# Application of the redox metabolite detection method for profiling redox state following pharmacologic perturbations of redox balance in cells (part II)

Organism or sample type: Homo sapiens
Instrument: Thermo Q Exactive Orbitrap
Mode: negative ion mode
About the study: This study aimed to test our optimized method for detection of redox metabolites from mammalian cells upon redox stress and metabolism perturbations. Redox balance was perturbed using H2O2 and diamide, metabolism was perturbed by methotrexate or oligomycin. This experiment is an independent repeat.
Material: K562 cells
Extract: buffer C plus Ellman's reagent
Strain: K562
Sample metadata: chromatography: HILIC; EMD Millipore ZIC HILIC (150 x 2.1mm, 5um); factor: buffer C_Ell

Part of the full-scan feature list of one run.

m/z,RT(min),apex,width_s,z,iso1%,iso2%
319.030,8.14,6.1e4,10,-,-,-
365.993,8.16,7.2e5,25,1,19,5
351.075,8.16,3.6e5,10,1,13,-
455.081,8.16,1.2e5,8,1,19,-
359.049,8.17,1.0e6,10,1,16,-
349.040,8.17,3.0e5,10,1,10,-
353.036,8.17,2.8e5,11,-,-,-
377.059,8.17,2.6e5,10,1,20,-
524.987,8.17,1.3e5,10,-,-,-
377.035,8.17,9.7e4,14,-,-,-
421.074,8.17,8.1e4,5,-,-,-
297.883,8.17,7.9e4,12,-,-,-
257.042,8.17,6.2e4,10,-,-,-
145.051,8.17,6.0e4,15,-,-,-
333.069,8.19,7.3e4,7,-,-,-
211.001,8.21,4.7e5,13,-,-,-
405.008,8.21,2.9e5,13,1,14,9
158.127,8.21,9.2e4,104,-,-,-
528.983,8.21,7.1e4,9,-,-,-
341.833,8.21,5.9e4,6,-,-,-
375.017,8.21,5.9e4,21,-,-,-
321.045,8.23,1.7e5,15,-,-,-
355.106,8.23,1.2e5,10,-,-,-
694.927,8.23,8.3e4,24,-,-,-
245.043,8.25,9.2e5,11,-,-,-
335.043,8.25,7.8e5,15,1,14,-
306.052,8.25,5.8e5,9,-,-,-
324.099,8.25,5.3e5,11,-,-,-
341.019,8.25,3.8e5,11,1,13,-
503.006,8.25,3.3e5,10,1,33,-
309.064,8.25,3.1e5,8,-,-,-
352.094,8.25,3.1e5,10,-,-,-
369.014,8.25,2.9e5,5,1,13,-
529.000,8.25,2.5e5,7,1,22,49
163.062,8.25,2.3e5,17,-,-,-
203.054,8.25,2.2e5,13,-,-,-
334.047,8.25,1.8e5,16,-,-,-
680.954,8.25,1.6e5,16,-,-,-
95.980,8.25,1.3e5,106,-,-,-
299.062,8.25,1.2e5,7,-,-,-
337.059,8.25,1.1e5,8,-,-,-
345.104,8.25,9.9e4,8,-,-,-
157.012,8.25,9.9e4,11,-,-,-
143.072,8.25,9.5e4,87,-,-,-
391.001,8.25,7.8e4,9,-,-,-
664.120,8.25,7.4e4,14,-,-,-
357.068,8.25,7.3e4,10,-,-,-
308.068,8.25,7.2e4,9,-,-,-
333.019,8.25,6.4e4,10,-,-,-
387.061,8.25,5.8e4,6,-,-,-
435.055,8.25,5.5e4,4,-,-,-
278.057,8.27,8.6e5,9,1,8,35
313.024,8.27,3.2e5,9,-,-,-
481.023,8.27,3.1e5,13,-,-,-
563.043,8.27,2.3e5,9,1,27,-
475.011,8.27,1.2e5,8,-,-,-
75.009,8.28,4.7e5,13,-,-,-
679.960,8.28,1.9e5,17,-,-,-
463.013,8.28,1.7e5,15,1,28,-
660.979,8.28,1.6e5,13,-,-,-
418.996,8.28,8.8e4,11,-,-,-
220.984,8.28,7.0e4,11,-,-,-
316.961,8.28,7.0e4,13,-,-,-
446.992,8.28,6.9e4,11,-,-,-
623.727,8.28,6.9e4,26,-,-,-
295.013,8.28,6.4e4,9,-,-,-
674.944,8.28,5.7e4,11,-,-,-
289.029,8.28,5.6e4,11,-,-,-
422.231,8.28,5.6e4,6,-,-,-
293.049,8.28,5.6e4,10,-,-,-
138.968,8.32,7.2e5,15,-,-,-
154.963,8.32,7.1e5,13,-,-,-
74.007,8.32,7.0e5,13,-,-,-
547.975,8.32,3.0e5,14,1,26,39
126.968,8.32,2.4e5,11,-,-,-
135.035,8.32,2.2e5,11,-,-,-
125.007,8.32,2.1e5,15,-,-,-
322.994,8.32,1.8e5,9,-,-,-
108.992,8.32,1.6e5,11,-,-,-
114.476,8.32,1.4e5,9,-,-,-
230.962,8.32,1.4e5,10,-,-,-
322.002,8.32,1.3e5,14,-,-,-
414.969,8.32,1.3e5,19,-,-,-
372.949,8.32,1.2e5,6,-,-,-
341.055,8.32,1.2e5,10,-,-,-
110.991,8.32,1.2e5,11,-,-,-
371.066,8.32,9.0e4,13,-,-,-
244.011,8.32,8.9e4,5,-,-,-
244.998,8.32,8.3e4,4,-,-,-
72.998,8.32,7.7e4,13,-,-,-
482.026,8.32,7.6e4,6,-,-,-
371.137,8.32,7.6e4,15,-,-,-
279.233,8.32,6.9e4,11,-,-,-
246.047,8.32,6.8e4,6,-,-,-
323.007,8.32,6.6e4,6,-,-,-
351.004,8.32,6.5e4,11,-,-,-
300.039,8.32,6.0e4,6,-,-,-
397.045,8.32,5.9e4,11,-,-,-
672.942,8.34,1.7e5,14,1,33,-
678.958,8.35,8.1e5,17,-,-,-
123.999,8.35,7.6e5,15,-,-,-
108.004,8.35,5.7e5,17,-,-,-
198.986,8.35,3.9e5,15,-,-,-
70.557,8.35,2.8e5,13,-,-,-
108.000,8.35,2.2e5,15,-,-,-
70.556,8.35,1.9e5,13,-,-,-
79.249,8.35,1.6e5,13,-,-,-
528.079,8.35,1.6e5,19,1,11,-
117.997,8.35,1.3e5,11,-,-,-
380.089,8.35,1.0e5,19,-,-,-
227.104,8.35,9.6e4,9,-,-,-
72.999,8.35,8.9e4,13,-,-,-
265.993,8.35,5.7e4,4,-,-,-
316.976,8.37,4.3e5,14,-,-,-
231.955,8.37,1.2e5,15,-,-,-
425.003,8.37,5.6e4,13,-,-,-
509.018,8.39,7.3e5,14,1,17,-
317.010,8.39,6.9e5,14,-,-,-
112.988,8.39,6.4e5,11,-,-,-
317.007,8.39,5.8e5,14,-,-,-
197.996,8.39,5.2e5,17,-,-,-
78.919,8.39,4.1e5,19,-,-,-
151.994,8.39,3.2e5,13,-,-,-
226.001,8.39,2.3e5,14,-,-,-
491.008,8.39,2.3e5,13,1,10,-
262.996,8.39,1.5e5,17,-,-,-
134.865,8.39,1.3e5,9,-,-,-
114.031,8.39,1.2e5,9,-,-,-
380.986,8.39,1.2e5,9,-,-,-
317.021,8.39,1.2e5,4,-,-,-
354.948,8.39,1.1e5,11,-,-,-
426.938,8.39,9.8e4,11,-,-,-
290.954,8.39,9.6e4,11,-,-,-
397.008,8.39,8.5e4,11,-,-,-
403.093,8.39,8.1e4,9,-,-,-
312.994,8.39,7.5e4,13,-,-,-
263.041,8.39,7.4e4,6,-,-,-
249.026,8.39,7.4e4,4,-,-,-
265.148,8.39,5.9e4,9,-,-,-
379.016,8.41,1.3e5,18,-,-,-
353.054,8.41,1.3e5,17,-,-,-
593.942,8.41,9.1e4,9,-,-,-
356.971,8.41,6.8e4,15,-,-,-
80.917,8.43,3.6e5,19,-,-,-
381.085,8.43,2.9e5,22,-,-,-
381.032,8.43,2.8e5,15,1,26,-
132.868,8.43,2.3e5,26,-,-,-
135.971,8.43,2.2e5,58,-,-,-
396.918,8.43,2.2e5,12,-,-,-
134.895,8.43,2.1e5,21,-,-,-
281.052,8.43,1.8e5,8,-,-,-
363.038,8.43,1.7e5,22,-,-,-
260.998,8.43,1.6e5,13,-,-,-
224.941,8.43,1.2e5,6,-,-,-
277.057,8.43,1.1e5,5,-,-,-
399.096,8.43,9.8e4,17,-,-,-
447.018,8.43,9.7e4,11,-,-,-
589.022,8.43,9.1e4,6,-,-,-
419.988,8.43,8.9e4,6,-,-,-
254.933,8.43,8.7e4,6,-,-,-
422.004,8.43,8.6e4,6,-,-,-
527.029,8.43,8.4e4,11,-,-,-
326.189,8.43,7.1e4,6,-,-,-
362.042,8.43,7.1e4,9,-,-,-
317.141,8.43,6.9e4,8,-,-,-
594.945,8.43,6.9e4,4,-,-,-
294.983,8.43,6.7e4,11,-,-,-
552.981,8.43,6.1e4,4,-,-,-
269.962,8.43,6.1e4,4,-,-,-
334.059,8.43,5.7e4,6,-,-,-
288.993,8.43,5.5e4,4,-,-,-
309.047,8.46,3.1e5,12,-,-,-
398.915,8.46,2.3e5,13,-,-,-
245.126,8.46,2.1e5,12,-,-,-
319.031,8.46,1.8e5,5,-,-,-
465.028,8.46,1.3e5,15,-,-,-
462.005,8.46,1.3e5,6,-,-,-
288.957,8.46,1.3e5,11,-,-,-
271.949,8.46,1.2e5,14,-,-,-
398.929,8.46,1.0e5,13,-,-,-
511.013,8.46,8.1e4,11,-,-,-
432.897,8.46,6.5e4,4,-,-,-
436.950,8.46,5.7e4,4,-,-,-
337.042,8.48,3.1e5,11,-,-,-
384.050,8.48,8.4e4,11,-,-,-
550.060,8.48,7.3e4,11,-,-,-
157.037,8.50,1.0e6,19,-,-,-
182.988,8.50,5.7e5,11,-,-,-
145.019,8.50,4.9e5,13,-,-,-
166.044,8.50,4.0e5,13,-,-,-
233.155,8.50,2.2e5,59,-,-,-
374.937,8.50,2.2e5,8,-,-,-
247.040,8.50,2.2e5,12,-,-,-
226.981,8.50,2.2e5,15,-,-,-
291.036,8.50,2.0e5,6,-,-,-
351.074,8.50,1.7e5,10,-,-,-
369.122,8.50,1.6e5,6,-,-,-
175.014,8.50,1.3e5,17,-,-,-
229.012,8.50,1.3e5,11,-,-,-
434.893,8.50,1.1e5,6,-,-,-
391.033,8.50,1.0e5,11,-,-,-
193.014,8.50,9.4e4,9,-,-,-
294.180,8.50,9.1e4,6,-,-,-
347.026,8.50,8.9e4,6,-,-,-
241.217,8.50,8.4e4,6,-,-,-
320.092,8.50,8.4e4,11,-,-,-
366.987,8.50,8.1e4,9,-,-,-
330.166,8.50,7.9e4,6,-,-,-
482.116,8.50,7.8e4,6,-,-,-
550.974,8.50,6.1e4,6,-,-,-
366.970,8.50,5.8e4,6,-,-,-
376.934,8.52,8.2e4,9,-,-,-
161.009,8.53,1.0e6,49,-,-,-
144.007,8.53,7.7e5,13,-,-,-
226.985,8.53,7.5e5,15,-,-,-
214.997,8.53,6.0e5,15,-,-,-
226.987,8.53,5.9e5,14,-,-,-
260.980,8.53,5.6e5,7,-,-,-
258.982,8.53,5.1e5,10,-,-,-
213.982,8.53,4.0e5,21,-,-,-
396.932,8.53,3.3e5,12,-,-,-
124.988,8.53,3.0e5,19,-,-,-
127.004,8.53,2.7e5,13,-,-,-
546.958,8.53,2.6e5,16,1,13,8
152.884,8.53,1.8e5,9,-,-,-
150.887,8.53,1.8e5,9,-,-,-
283.030,8.53,1.7e5,6,-,-,-
316.068,8.53,1.2e5,6,-,-,-
127.999,8.53,1.2e5,19,-,-,-
547.088,8.53,1.1e5,9,1,10,60
454.890,8.53,1.1e5,6,-,-,-
222.992,8.53,1.1e5,9,-,-,-
578.949,8.53,9.4e4,19,-,-,-
247.046,8.53,9.3e4,9,-,-,-
230.004,8.53,8.2e4,11,-,-,-
246.047,8.53,8.1e4,9,-,-,-
330.041,8.53,6.4e4,6,-,-,-
361.974,8.53,6.3e4,6,-,-,-
246.057,8.55,5.2e5,17,-,-,-
248.054,8.55,2.1e5,17,-,-,-
268.801,8.55,1.3e5,9,-,-,-
245.007,8.57,1.0e6,12,-,-,-
326.065,8.57,9.8e5,8,1,10,31
130.889,8.57,9.8e5,11,-,-,-
83.014,8.57,8.5e5,19,-,-,-
130.015,8.57,5.9e5,19,-,-,-
182.010,8.57,5.9e5,24,-,-,-
229.977,8.57,4.4e5,19,-,-,-
170.833,8.57,4.3e5,9,-,-,-
162.839,8.57,4.2e5,17,-,-,-
208.935,8.57,3.7e5,6,-,-,-
132.886,8.57,3.6e5,6,-,-,-
321.049,8.57,3.6e5,9,-,-,-
247.004,8.57,3.4e5,12,-,-,-
396.961,8.57,2.7e5,11,1,5,-
561.971,8.57,2.2e5,6,1,8,-
103.999,8.57,2.2e5,26,-,-,-
72.943,8.57,2.2e5,9,-,-,-
170.997,8.57,2.1e5,21,-,-,-
194.059,8.57,2.0e5,11,-,-,-
84.009,8.57,1.9e5,24,-,-,-
319.007,8.57,1.9e5,6,-,-,-
118.015,8.57,1.7e5,11,-,-,-
154.015,8.57,1.6e5,30,-,-,-
270.798,8.57,1.4e5,6,-,-,-
233.044,8.57,1.3e5,7,-,-,-
266.804,8.57,1.1e5,6,-,-,-
358.126,8.57,1.1e5,6,-,-,-
323.063,8.57,9.0e4,19,-,-,-
353.073,8.57,8.7e4,6,-,-,-
229.083,8.57,8.0e4,9,-,-,-
412.905,8.57,7.4e4,6,-,-,-
328.169,8.59,1.1e5,14,1,10,-
88.004,8.60,5.8e5,47,-,-,-
227.006,8.60,4.6e5,16,-,-,-
100.012,8.60,4.3e5,17,-,-,-
174.041,8.60,3.8e5,32,-,-,-
105.019,8.60,3.6e5,32,-,-,-
112.012,8.60,2.7e5,17,-,-,-
228.982,8.60,2.3e5,12,-,-,-
239.077,8.60,2.2e5,7,-,-,-
70.946,8.60,1.9e5,11,-,-,-
211.974,8.60,1.9e5,9,-,-,-
563.950,8.60,1.8e5,10,1,8,-
211.986,8.60,1.7e5,21,-,-,-
261.062,8.60,1.2e5,18,-,-,-
242.007,8.60,1.2e5,11,-,-,-
226.958,8.60,9.2e4,6,-,-,-
261.150,8.60,7.4e4,4,-,-,-
353.015,8.62,6.5e4,6,-,-,-
160.842,8.64,3.1e5,21,-,-,-
223.997,8.64,2.2e5,13,-,-,-
369.122,8.64,1.4e5,7,-,-,-
118.023,8.64,1.3e5,11,-,-,-
227.951,8.64,1.1e5,6,-,-,-
226.975,8.64,7.4e4,9,-,-,-
409.987,8.64,7.1e4,4,-,-,-
427.127,8.64,6.7e4,10,-,-,-
383.986,8.64,6.7e4,9,-,-,-
532.996,8.64,5.9e4,9,-,-,-
247.061,8.64,5.9e4,4,-,-,-
398.058,8.64,5.9e4,13,-,-,-
366.110,8.66,7.1e5,29,-,-,-
547.169,8.66,1.1e5,7,-,-,-
197.808,8.68,5.4e5,15,-,-,-
195.811,8.68,3.9e5,13,-,-,-
199.805,8.68,3.1e5,13,-,-,-
305.052,8.68,3.0e5,13,-,-,-
212.021,8.68,1.8e5,9,-,-,-
350.032,8.68,1.6e5,7,-,-,-
327.057,8.68,1.5e5,18,-,-,-
371.084,8.68,1.3e5,6,-,-,-
347.076,8.68,1.2e5,9,-,-,-
134.865,8.68,1.2e5,9,-,-,-
229.012,8.68,1.1e5,6,-,-,-
245.959,8.68,1.0e5,9,-,-,-
319.031,8.68,9.9e4,6,-,-,-
145.051,8.68,9.4e4,9,-,-,-
413.040,8.68,9.2e4,11,-,-,-
249.150,8.68,8.4e4,24,-,-,-
534.219,8.68,7.6e4,9,-,-,-
353.037,8.68,7.4e4,9,-,-,-
306.101,8.68,7.4e4,6,-,-,-
256.050,8.68,7.3e4,9,-,-,-
277.033,8.68,7.2e4,6,-,-,-
297.153,8.68,7.1e4,24,-,-,-
483.098,8.68,7.0e4,9,-,-,-
245.114,8.68,6.6e4,11,-,-,-
407.990,8.68,6.3e4,6,-,-,-
355.053,8.69,3.5e5,13,1,10,26
352.029,8.69,7.4e4,10,-,-,-
323.080,8.71,4.1e5,14,-,-,-
439.149,8.71,3.8e5,12,1,20,-
74.025,8.71,3.1e5,15,-,-,-
228.064,8.71,2.6e5,14,-,-,-
123.062,8.71,1.7e5,13,-,-,-
194.049,8.71,1.5e5,13,-,-,-
481.101,8.71,1.5e5,5,-,-,-
448.123,8.71,1.3e5,7,-,-,-
322.083,8.71,1.2e5,10,-,-,-
369.111,8.71,1.1e5,13,-,-,-
310.078,8.71,9.3e4,12,-,-,-
574.095,8.71,9.2e4,9,-,-,-
149.034,8.71,6.3e4,11,-,-,-
239.963,8.71,5.6e4,5,-,-,-
129.092,8.75,2.0e5,34,-,-,-
133.014,8.75,1.6e5,30,-,-,-
556.209,8.75,1.5e5,8,1,8,-
257.982,8.75,1.3e5,5,-,-,-
680.249,8.75,1.2e5,9,1,28,25
249.109,8.75,1.2e5,10,-,-,-
355.068,8.75,9.5e4,6,-,-,-
158.127,8.75,8.8e4,9,-,-,-
364.119,8.75,7.6e4,6,-,-,-
125.001,8.75,7.5e4,9,-,-,-
175.073,8.75,7.0e4,13,-,-,-
549.175,8.75,6.3e4,11,-,-,-
437.163,8.75,5.7e4,4,-,-,-
588.176,8.77,9.4e4,10,-,-,-
346.128,8.77,7.6e4,13,-,-,-
230.067,8.77,6.0e4,11,-,-,-
188.021,8.78,5.2e5,19,-,-,-
554.213,8.78,4.1e5,10,-,-,-
328.079,8.78,3.2e5,14,1,15,-
298.115,8.78,3.1e5,13,-,-,-
131.059,8.78,1.9e5,9,-,-,-
168.036,8.78,1.8e5,13,-,-,-
411.166,8.78,1.8e5,11,1,25,-
168.082,8.78,1.7e5,34,-,-,-
175.061,8.78,1.7e5,13,-,-,-
331.555,8.78,1.5e5,11,-,-,-
152.996,8.78,1.4e5,11,-,-,-
137.036,8.78,1.3e5,11,-,-,-
239.060,8.78,1.1e5,30,-,-,-
187.098,8.78,9.1e4,11,-,-,-
299.106,8.78,8.8e4,6,-,-,-
423.142,8.78,8.2e4,11,-,-,-
367.048,8.78,7.8e4,14,-,-,-
324.083,8.78,6.8e4,13,-,-,-
245.053,8.78,6.1e4,9,-,-,-
239.140,8.78,5.8e4,19,-,-,-
229.988,8.78,5.7e4,6,-,-,-
664.120,8.80,5.5e5,13,1,31,-
328.117,8.80,4.1e5,13,1,12,-
288.120,8.80,2.3e5,10,1,16,-
297.109,8.80,2.3e5,11,-,-,-
166.039,8.82,6.1e5,15,-,-,-
163.074,8.82,4.4e5,17,-,-,-
211.002,8.82,3.9e5,13,-,-,-
334.126,8.82,3.0e5,19,1,16,-
365.053,8.82,2.8e5,19,-,-,-
226.049,8.82,2.5e5,11,-,-,-
436.160,8.82,2.4e5,11,-,-,-
190.018,8.82,2.2e5,15,-,-,-
220.179,8.82,2.1e5,36,-,-,-
335.017,8.82,1.9e5,26,1,23,-
690.321,8.82,1.8e5,9,1,28,-
295.885,8.82,1.6e5,16,-,-,-
159.066,8.82,1.5e5,17,-,-,-
155.059,8.82,1.3e5,24,-,-,-
